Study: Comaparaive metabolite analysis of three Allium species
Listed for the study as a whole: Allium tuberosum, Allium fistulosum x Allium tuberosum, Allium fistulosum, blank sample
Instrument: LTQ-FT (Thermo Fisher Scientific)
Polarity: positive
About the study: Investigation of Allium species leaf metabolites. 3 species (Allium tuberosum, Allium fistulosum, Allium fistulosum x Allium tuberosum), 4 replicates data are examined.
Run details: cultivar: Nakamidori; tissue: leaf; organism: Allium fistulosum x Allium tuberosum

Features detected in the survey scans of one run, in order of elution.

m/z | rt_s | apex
728.526 | 2776 | 1.8e4
937.490 | 2776 | 1.5e4
628.211 | 2776 | 1.5e4
782.467 | 2776 | 1.4e4
938.558 | 2778 | 3.3e4
1134.755 | 2778 | 3.2e4
596.478 | 2778 | 2.9e4
614.509 | 2778 | 2.6e4
612.212 | 2778 | 1.9e4
775.482 | 2778 | 1.9e4
654.501 | 2778 | 1.9e4
1133.711 | 2778 | 1.5e4
852.813 | 2780 | 3.2e4
464.125 | 2780 | 2.3e4
812.425 | 2780 | 1.4e4
775.511 | 2781 | 6.5e4
758.556 | 2781 | 4.2e4
1262.711 | 2781 | 2.6e4
785.597 | 2781 | 2.4e4
1096.870 | 2781 | 1.5e4
779.547 | 2781 | 1.5e4
775.571 | 2783 | 3.2e4
937.640 | 2783 | 2.7e4
1101.741 | 2783 | 1.6e4
864.273 | 2783 | 1.5e4
955.582 | 2783 | 1.3e4
775.558 | 2785 | 8.1e4
249.207 | 2785 | 3.2e4
615.481 | 2785 | 2.5e4
466.129 | 2785 | 2.5e4
616.497 | 2785 | 2.1e4
782.605 | 2787 | 9.0e4
378.029 | 2787 | 5.8e4
619.439 | 2787 | 1.9e4
854.503 | 2788 | 6.8e4
381.037 | 2788 | 4.9e4
371.102 | 2788 | 2.7e4
707.440 | 2788 | 2.0e4
610.215 | 2788 | 2.0e4
730.541 | 2788 | 1.4e4
